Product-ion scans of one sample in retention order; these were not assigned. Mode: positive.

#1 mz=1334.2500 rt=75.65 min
1317.5513  100 | 1316.7064  92 | 1276.5958  24 | 1315.6229  18 | 1274.7090  13 | 751.8987  12 | 695.7699  12 | 694.9222  12 | 1218.4132  11 | 722.7391  11
1298.6327  11 | 750.9802  10 | 482.2801  9 | 1272.6752  9 | 1273.8197  9 | 1306.6338  8 | 1277.6719  8 | 1100.2941  8 | 569.6121  8 | 1230.4664  8
1094.3459  8 | 772.9453  7 | 1275.6268  7 | 1207.3762  7 | 749.1078  7 | 994.9907  6 | 1162.4553  6 | 1236.4896  6

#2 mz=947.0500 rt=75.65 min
356.3871  100 | 848.8882  63 | 849.9110  57 | 300.3251  56 | 606.6443  56 | 163.1934  43 | 639.0938  42 | 117.0221  41 | 232.7737  39 | 933.5201  39
679.5206  38 | 287.8168  37 | 493.1486  36 | 178.0241  35 | 446.9683  35 | 866.1086  35 | 639.4597  34 | 389.7545  33 | 315.1747  30

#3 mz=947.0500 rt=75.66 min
930.1268  100 | 929.2382  69 | 928.2573  23 | 850.1315  8 | 912.2223  8 | 606.6903  8 | 886.9955  7 | 849.1173  5 | 591.7678  5 | 916.2927  4
911.1570  3 | 607.8602  3 | 903.2358  3 | 568.8170  3 | 647.7729  2 | 902.4353  2 | 871.0579  2 | 884.2821  2 | 915.2511  2 | 663.5294  2
590.7748  2 | 931.1080  2 | 832.7375  2 | 592.8297  2 | 595.9288  2 | 891.1681  2

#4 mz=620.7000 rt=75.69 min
602.7612  100

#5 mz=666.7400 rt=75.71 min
647.9674  100 | 648.9908  14

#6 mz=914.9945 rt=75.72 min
184.0723  100 | 896.9685  59 | 109.1009  56 | 111.1169  47 | 666.7277  41 | 518.8295  41 | 656.4426  37 | 152.8279  37

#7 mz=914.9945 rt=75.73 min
897.0768  100 | 898.0768  90 | 880.2053  16 | 879.1919  11

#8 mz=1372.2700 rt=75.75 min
1355.7268  100 | 1354.6392  44 | 1314.6469  41 | 1315.7275  34 | 1356.6176  24 | 1313.5349  19 | 764.9279  16 | 1101.2783  12 | 1357.5236  12 | 1135.6212  12
1327.7251  11 | 1337.4834  11 | 1045.4167  11 | 1227.4968  10 | 811.9962  10 | 1302.6061  10 | 1343.4558  9 | 1233.6100  9 | 1253.4951  9 | 782.9861  8
1092.5088  8 | 666.9609  8 | 1234.5784  8 | 1136.6155  8 | 1035.2212  8 | 922.0591  7 | 1049.5941  7 | 1153.4143  7

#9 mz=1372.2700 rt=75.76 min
1354.6721  100 | 1353.7737  34 | 1355.6666  26 | 1314.5521  24 | 1336.7346  24 | 1316.6104  22 | 1312.9147  18 | 1331.1591  12 | 820.1213  12 | 1260.3304  11
1228.5378  10 | 1294.4573  8 | 1311.6267  8 | 709.8668  8 | 1315.6455  8 | 1296.6775  7 | 1090.9731  7 | 1190.4342  7 | 1313.7976  7 | 1106.4609  7
1363.5925  7 | 1102.9987  6 | 767.9646  6 | 1327.0078  6 | 1247.3047  6 | 792.9586  6 | 1256.4647  6 | 690.3092  6

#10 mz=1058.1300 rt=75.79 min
1040.2596  100 | 1041.3074  48 | 1023.2159  38 | 1039.3132  21 | 1002.2748  14 | 805.7137  13 | 974.3964  9 | 984.1931  9 | 1000.1083  7 | 1005.3323  7
1012.2274  7 | 804.9003  6 | 1022.3579  6 | 1028.4293  6 | 1026.1973  6 | 998.2721  6 | 511.5974  5 | 661.8169  5 | 757.8760  5 | 1001.1458  5
806.4716  4 | 606.6655  4 | 997.6165  4 | 988.2500  4 | 702.8701  4 | 1030.4187  4 | 681.6721  4 | 690.7891  4

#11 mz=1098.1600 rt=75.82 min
1080.1609  100 | 1042.0164  87 | 184.0727  60 | 109.1021  46 | 932.1024  43 | 646.2293  41 | 984.5110  40 | 192.0855  39 | 449.4817  39 | 861.9255  38
656.4155  38 | 378.0199  38 | 706.9468  37 | 144.1219  37 | 140.1727  36 | 233.8547  35

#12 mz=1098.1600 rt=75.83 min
1080.3527  100 | 1042.2885  39 | 1081.4375  36 | 1041.3071  15 | 1063.3624  13 | 1079.4731  11 | 1062.4259  11 | 1038.4330  9 | 1024.3311  8 | 1070.3712  7
1043.1467  7 | 1066.3926  6 | 1040.2477  6 | 1064.3470  5 | 1056.3601  5 | 984.3458  5 | 603.8135  5 | 1037.6710  5 | 830.0931  5 | 1061.5198  4
1036.7107  4 | 862.1470  4 | 998.6543  4 | 981.3716  4 | 1048.7146  4 | 832.1442  4 | 958.2998  4 | 759.8986  4

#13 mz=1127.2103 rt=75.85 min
1109.3291  100 | 1080.3629  51 | 1071.3220  19 | 1091.3002  10 | 1069.4207  8 | 1110.3656  6 | 871.2079  6 | 1070.5747  6 | 1067.1204  6 | 1095.3643  6
1078.4836  6 | 899.0536  5 | 730.9265  4 | 845.0051  4 | 1083.4392  4 | 1053.5565  4 | 1027.4802  4 | 950.4863  3 | 1111.4598  3 | 1100.2596  3
1081.3822  3 | 1097.6719  3 | 843.0825  3 | 634.8459  3 | 1063.2336  3 | 885.9946  3 | 515.5583  3 | 827.9619  3

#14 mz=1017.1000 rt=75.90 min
1000.2645  100 | 999.3485  14 | 982.0153  5 | 998.4929  3 | 662.9149  3 | 964.2161  2 | 1001.1094  2

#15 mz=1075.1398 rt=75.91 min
1057.3546  100 | 1028.0536  92 | 1058.2200  57 | 998.0984  34 | 1022.2944  22 | 1056.6440  16 | 1010.4337  16 | 992.3300  15 | 1019.0597  15 | 1040.1812  13
718.6831  11 | 1016.1851  11 | 1039.3284  11 | 963.0439  11 | 968.1659  10 | 775.9111  10 | 1015.1393  10 | 1032.2465  10 | 1028.9531  9 | 1026.3470  8
766.2249  8 | 1005.1936  8 | 723.8741  7 | 795.7894  7 | 739.0562  7 | 605.7668  7 | 736.2158  7 | 781.1362  7

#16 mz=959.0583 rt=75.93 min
942.1561  100 | 941.2040  73 | 940.1730  22 | 924.2223  22 | 901.1238  10 | 603.7498  9 | 659.7833  8 | 650.8871  6 | 923.1647  5 | 861.1931  5
900.0510  5 | 925.1843  5 | 860.2179  4 | 929.3232  4 | 898.7089  4 | 633.7648  3 | 687.8100  3 | 882.6116  3 | 845.1127  3 | 906.1842  3
657.8021  3 | 632.9066  3 | 631.8236  2 | 846.0527  2 | 897.7595  2 | 914.1627  2 | 646.5048  2 | 943.0000  2

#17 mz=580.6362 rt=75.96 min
562.7876  100 | 563.7816  58 | 296.3708  16 | 325.3837  4

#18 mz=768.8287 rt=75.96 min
768.8297  100 | 637.7034  2 | 636.7004  1

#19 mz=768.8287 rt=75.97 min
637.8615  100 | 636.8672  22 | 627.6654  17 | 558.8365  11 | 752.0049  9 | 523.5999  8 | 750.8008  8

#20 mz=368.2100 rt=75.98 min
132.0724  100 | 350.3139  17 | 351.2344  8 | 310.1403  3 | 340.4036  3

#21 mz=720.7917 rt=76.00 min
720.7941  100 | 300.3250  46 | 272.2940  18 | 184.0727  15 | 310.3457  10 | 356.3875  10 | 340.3928  8 | 338.3769  6 | 702.7862  4 | 380.4245  3
282.3151  2 | 352.3930  2 | 408.4554  2 | 703.7846  1 | 314.3408  1

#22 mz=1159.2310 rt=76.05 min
1141.3907  100 | 1103.3810  37 | 1102.7800  18 | 1115.2582  9 | 915.8602  7 | 902.6213  7 | 1124.3175  7 | 1142.3672  7 | 1130.4388  7 | 907.3246  6
1117.2832  6 | 1099.2058  6 | 1033.2756  5 | 1047.2150  5 | 1100.2906  4 | 1061.3617  4 | 891.9619  4 | 834.7600  4 | 987.9078  4 | 1089.7048  4
522.6632  4 | 1084.6562  4 | 603.6605  4 | 822.1696  4 | 1113.1917  4 | 1036.2952  3 | 1122.4388  3 | 1129.7118  3

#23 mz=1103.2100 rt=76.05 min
273.0477  100 | 607.6382  97 | 401.4501  94 | 553.4108  92 | 503.3503  91 | 132.8503  89 | 691.0385  89 | 871.6105  88 | 545.6416  85 | 157.9128  84
145.1709  78 | 172.0156  78 | 447.1712  75

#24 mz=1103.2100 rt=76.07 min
1085.3406  100 | 1047.1995  54 | 1048.2238  48 | 1044.1635  34 | 1086.2948  23 | 1073.5571  17 | 608.9025  15 | 607.8497  14 | 920.1113  14 | 599.7230  12
1043.3616  12 | 1045.5206  12 | 1058.0607  11 | 999.2488  11 | 1017.4237  11 | 1005.2050  10 | 809.0835  10 | 606.8737  10 | 1006.3075  10 | 1101.3042  9
498.7495  9 | 925.3690  9 | 850.8064  9 | 1075.1077  9 | 738.8783  8 | 961.1361  8 | 734.9283  8 | 937.3105  8

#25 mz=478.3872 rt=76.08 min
460.4443  100 | 461.3770  60 | 420.2667  25 | 337.2523  23 | 418.1714  22 | 442.4974  14 | 415.3286  11 | 419.2253  11 | 435.4753  8 | 434.4829  8
407.4659  7 | 443.4583  7 | 338.3231  5 | 323.2543  5 | 462.4264  5 | 360.9408  5 | 380.4440  5 | 391.2861  5 | 450.5361  4 | 433.4333  4
402.2314  4 | 351.2113  4 | 376.2667  3 | 448.9075  3 | 392.3677  3 | 281.2166  3 | 123.0383  3 | 441.4350  3

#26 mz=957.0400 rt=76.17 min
940.1733  100 | 939.2238  96 | 922.1110  25 | 899.1295  14 | 938.2988  12 | 859.1055  10 | 900.0667  10 | 921.0131  9 | 873.0856  7 | 928.1133  6
631.7564  6 | 831.0580  5 | 896.8976  5 | 645.9689  5 | 914.4545  4 | 927.2290  4 | 647.8886  4 | 901.1687  4 | 871.3083  4 | 655.8074  4
898.0665  4 | 924.1752  4 | 687.9054  3 | 657.7750  3 | 721.1321  3 | 603.6467  3 | 941.0463  3 | 605.7244  3

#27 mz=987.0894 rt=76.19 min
970.2233  100 | 969.3401  64 | 968.2324  15 | 687.8090  10 | 952.1783  5 | 957.2771  5 | 929.2729  5 | 631.7531  5 | 300.3736  4 | 928.2889  4
927.0586  4 | 731.0347  4 | 951.2299  4 | 925.8971  4 | 661.9995  3 | 659.8447  3 | 603.7545  3 | 943.3514  3 | 955.1683  3 | 931.2595  2
944.2039  2 | 903.1115  2 | 940.4109  2 | 674.9898  2 | 538.8484  2 | 482.5854  2 | 958.2726  2

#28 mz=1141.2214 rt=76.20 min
1123.4019  100 | 1085.4097  58 | 1084.7429  15 | 1079.3956  9 | 1105.4221  9 | 1124.5844  9 | 1011.0850  8 | 1081.2721  8 | 1067.5067  7 | 1107.6588  7
1109.3680  6 | 1106.5566  5 | 1093.4091  4 | 875.0723  4 | 1095.3765  4 | 1111.3260  4 | 1066.8020  4 | 1083.3416  4 | 995.6017  3 | 1015.4005  3
819.0918  3 | 1090.2137  3 | 873.1440  3 | 1053.2302  3 | 1078.4519  3 | 408.3105  3 | 828.9431  3 | 1071.4972  3

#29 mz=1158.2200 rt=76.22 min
1140.3427  100 | 1102.1852  66 | 1141.2740  36 | 902.2742  31 | 1130.9568  17 | 1123.6316  14 | 1122.3419  14 | 1078.7472  13 | 1008.2042  13 | 905.9525  12
1105.5729  11 | 1088.3010  10 | 950.0159  9 | 578.8270  9 | 1074.2203  9 | 1016.2518  8 | 850.1406  8 | 923.5583  8 | 1126.3895  8 | 874.0306  7
836.0082  7 | 1121.3660  7 | 981.2827  7 | 1142.2385  7 | 1114.3212  7 | 1112.1759  6 | 1054.2269  6 | 1124.2845  6

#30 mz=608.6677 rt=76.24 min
590.8362  100 | 591.8094  41

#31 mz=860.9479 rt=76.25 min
860.9495  100 | 300.3252  28 | 356.3879  15 | 296.3303  6 | 842.9395  5 | 352.3928  3 | 282.3147  3 | 328.3568  2 | 338.3773  2 | 272.2940  1

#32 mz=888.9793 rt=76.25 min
888.9803  100 | 356.3878  17 | 300.3250  11 | 328.3565  11 | 870.9700  4 | 352.3927  4 | 272.2940  3 | 296.3300  3 | 324.3613  2 | 338.3765  2
310.3457  1 | 282.3148  1 | 268.2991  1 | 384.4190  1

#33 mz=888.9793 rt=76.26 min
871.1757  100 | 872.1628  26 | 272.3264  9 | 338.4081  8

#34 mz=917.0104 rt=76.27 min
900.1423  100 | 898.9447  65 | 356.4232  22 | 592.7789  16 | 882.0088  12 | 300.3425  9 | 648.8534  5 | 887.2100  5 | 829.7542  5 | 857.2933  4
858.9788  4 | 870.3844  4 | 590.9000  4 | 883.4751  4 | 354.3816  4 | 603.6779  3 | 856.2969  3 | 328.3853  3 | 647.7921  3 | 606.8729  3
881.1180  3 | 589.7003  3 | 622.7869  3 | 577.8425  3 | 858.0905  3 | 884.6705  3 | 859.7069  3 | 298.3547  3

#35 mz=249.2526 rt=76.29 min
132.1379  100 | 118.1224  37 | 192.1377  6 | 232.1688  2

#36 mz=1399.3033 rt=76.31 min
1383.6339  100 | 1382.8619  84 | 1342.5950  26 | 1382.0065  14 | 1364.9104  11 | 1343.5172  11 | 796.9929  11 | 1329.6427  8 | 687.8208  8 | 1148.2496  8
681.8993  8 | 1227.3358  7 | 1301.6312  7 | 763.6012  7 | 750.9498  6 | 1147.6112  6 | 1298.4596  6 | 1010.8644  6 | 532.7024  6 | 1275.2559  6
1356.2081  5 | 517.4986  5 | 1354.4939  5 | 1021.5751  5 | 670.0607  5 | 989.3250  5 | 875.9235  5 | 1288.6470  5

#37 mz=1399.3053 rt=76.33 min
1382.5399  100 | 1381.6156  21 | 749.7534  14 | 1022.1986  13 | 1380.8412  12 | 613.7147  9 | 1147.0345  9 | 822.0255  8 | 1343.5754  8 | 1076.1577  8
1054.1459  7 | 1164.4376  7 | 659.8198  7 | 550.6609  7 | 1258.4873  7 | 449.5219  6 | 847.0933  6 | 1172.4110  6 | 1040.0770  6 | 1342.5035  6
693.8099  6 | 553.7473  6 | 666.9132  6 | 994.1271  5 | 940.1104  5 | 822.6860  5 | 337.2567  5 | 1288.5953  5

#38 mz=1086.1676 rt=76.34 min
184.0727  100 | 203.1425  6 | 104.1073  5 | 95.0851  4 | 233.2014  4 | 124.9995  4 | 743.3315  4 | 441.0608  4 | 123.9805  4 | 188.8042  3
897.8990  3 | 229.0826  3 | 1040.2338  3 | 522.1408  3 | 123.1184  3 | 343.0028  3

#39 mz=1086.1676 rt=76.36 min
1069.1451  100 | 1052.3654  93 | 1070.2080  77 | 1031.5183  16 | 1034.4277  16 | 1051.6989  13 | 1027.4279  8 | 975.1093  8 | 1026.3104  7 | 1013.5073  7
539.6970  7 | 550.7495  6 | 760.7808  6 | 664.9032  6 | 1055.0828  6 | 538.6523  6 | 834.8026  5 | 1029.1691  5 | 1057.3931  5 | 756.8368  5
1018.4904  5 | 835.7206  5 | 526.5014  4 | 929.2274  4 | 958.9137  4 | 1078.1520  4 | 1011.2537  3 | 338.3421  3

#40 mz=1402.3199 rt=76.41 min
1385.5737  100 | 1384.6913  87 | 1342.5077  43 | 1383.7562  34 | 1346.3557  18 | 1366.7216  14 | 1344.6613  13 | 748.8105  13 | 1286.5416  13 | 1263.5072  12
1374.7308  12 | 1386.4564  10 | 833.1549  9 | 1340.5326  9 | 1248.6246  9 | 545.7787  9 | 1072.5187  9 | 804.9893  9 | 1272.5222  8 | 1343.6243  8
1361.0038  8 | 1229.2218  8 | 1067.3477  8 | 980.2257  8 | 813.1157  8 | 961.2150  7 | 920.0605  7 | 1147.4066  7

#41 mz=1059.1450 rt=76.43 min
201.1266  100 | 184.0728  38 | 173.0960  23 | 1059.1554  10 | 219.1379  8 | 915.1971  4 | 267.8459  4 | 227.9257  3 | 125.9686  3 | 976.1790  3
258.0666  3 | 266.1146  3 | 457.8722  3 | 177.0926  3 | 433.0799  3 | 107.9456  3 | 187.0992  3 | 241.1780  3 | 187.1090  3 | 143.1483  3
449.8689  3 | 316.3719  3 | 601.7271  3 | 220.0379  3

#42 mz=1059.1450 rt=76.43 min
1043.2985  100 | 1042.3016  16 | 1007.2773  4 | 1041.4053  4 | 1025.1053  3 | 1000.0510  2

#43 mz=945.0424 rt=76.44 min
945.0436  100 | 927.0349  5 | 356.3864  4 | 111.1165  4 | 300.3247  3 | 809.6210  2 | 627.8721  2 | 264.7618  2 | 615.6410  2 | 107.1477  2
814.5278  2 | 357.6853  2 | 418.0495  2 | 283.0390  2 | 90.9762  2 | 159.0441  2 | 257.1738  2 | 332.1781  2 | 279.0906  2

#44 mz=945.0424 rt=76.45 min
928.1237  100 | 927.0853  52 | 899.2186  4 | 885.0508  3 | 910.0603  3 | 887.0708  3 | 676.9731  2 | 901.9498  2

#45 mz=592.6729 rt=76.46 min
592.6735  100 | 591.6626  49 | 592.8635  1 | 592.4684  1 | 592.4265  1 | 592.5082  1 | 592.3824  1 | 592.3393  1 | 592.8986  1 | 592.9488  1
592.8228  1 | 591.9043  1

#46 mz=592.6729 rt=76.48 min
574.6194  100 | 575.5364  55

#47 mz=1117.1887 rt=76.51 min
1099.2678  100 | 1100.1879  26 | 1060.4083  13 | 963.4113  11 | 1089.2314  10 | 1082.3383  9 | 1064.4457  7 | 1005.2437  7 | 977.2922  7 | 782.7526  6
864.7617  6 | 1081.4377  6 | 1029.3525  5 | 1057.0670  5 | 1062.1499  5 | 826.9734  5 | 680.9868  5 | 1080.5688  5 | 972.8188  5 | 1053.2932  4
783.7130  4 | 867.0714  4 | 1061.2390  4 | 631.6610  4 | 840.9037  4 | 1043.4301  4 | 564.7829  4 | 1109.4166  4

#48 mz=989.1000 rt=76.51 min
356.3826  100 | 971.0820  93 | 300.3286  84 | 111.1160  82 | 973.4216  67 | 402.3432  64 | 361.0627  64 | 310.9235  62 | 341.1321  62 | 144.8999  60
775.3873  59 | 170.8351  58 | 264.2816  58 | 705.8167  58 | 846.6046  57 | 169.1173  56 | 224.7476  55 | 93.0314  48

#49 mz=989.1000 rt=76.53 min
972.1663  100 | 971.2253  55 | 970.2361  13 | 356.4319  11 | 892.1688  8 | 929.2661  8 | 689.9823  6 | 954.1510  5 | 953.1569  3 | 633.8511  3
933.1016  3 | 784.7179  3 | 688.8252  3 | 926.2959  3 | 891.2554  3 | 928.1271  3 | 624.9257  2 | 931.1991  2 | 551.6362  2 | 947.0079  2
632.7311  2 | 952.5232  2 | 557.5664  2 | 605.6544  2 | 849.1116  2 | 300.3704  2 | 577.6363  2 | 438.5107  2

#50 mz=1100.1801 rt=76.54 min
1083.3843  100 | 1082.3320  92 | 1065.3380  48 | 1081.4851  23 | 1064.6567  20 | 1042.1221  12 | 606.7114  11 | 1040.2550  10 | 1044.3789  9 | 1066.5505  8
513.5532  8 | 1043.4142  8 | 1084.3776  6 | 763.9954  6 | 1041.1627  6 | 1054.5199  5 | 971.1384  5 | 522.5154  5 | 1070.4556  5 | 928.1616  5
962.9601  5 | 904.3643  4 | 1051.2571  4 | 918.0634  4 | 1072.2158  4 | 1068.5701  4 | 599.6713  4 | 642.8790  4

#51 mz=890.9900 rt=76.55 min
890.9895  100 | 356.3881  18 | 357.3911  16 | 300.3253  14 | 328.3568  12 | 329.3600  9 | 301.3288  9 | 871.9736  6 | 872.9764  5 | 272.2942  4
352.3931  4 | 353.3964  4 | 296.3305  3 | 324.3618  3 | 358.3942  3 | 325.3658  2 | 273.2975  2 | 297.3339  2 | 338.3770  2 | 339.3802  2
282.3147  1 | 330.3636  1 | 310.3457  1 | 302.3320  1 | 268.2992  1 | 283.3181  1 | 311.3495  1 | 354.4011  1

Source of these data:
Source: Homo sapiens
Instrument: LTQ Orbitrap Velos
Treatment: mock infection
Time: 0 h
Method: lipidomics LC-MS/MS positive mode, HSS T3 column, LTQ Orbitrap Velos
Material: primary human airway epithelial cells
Dataset: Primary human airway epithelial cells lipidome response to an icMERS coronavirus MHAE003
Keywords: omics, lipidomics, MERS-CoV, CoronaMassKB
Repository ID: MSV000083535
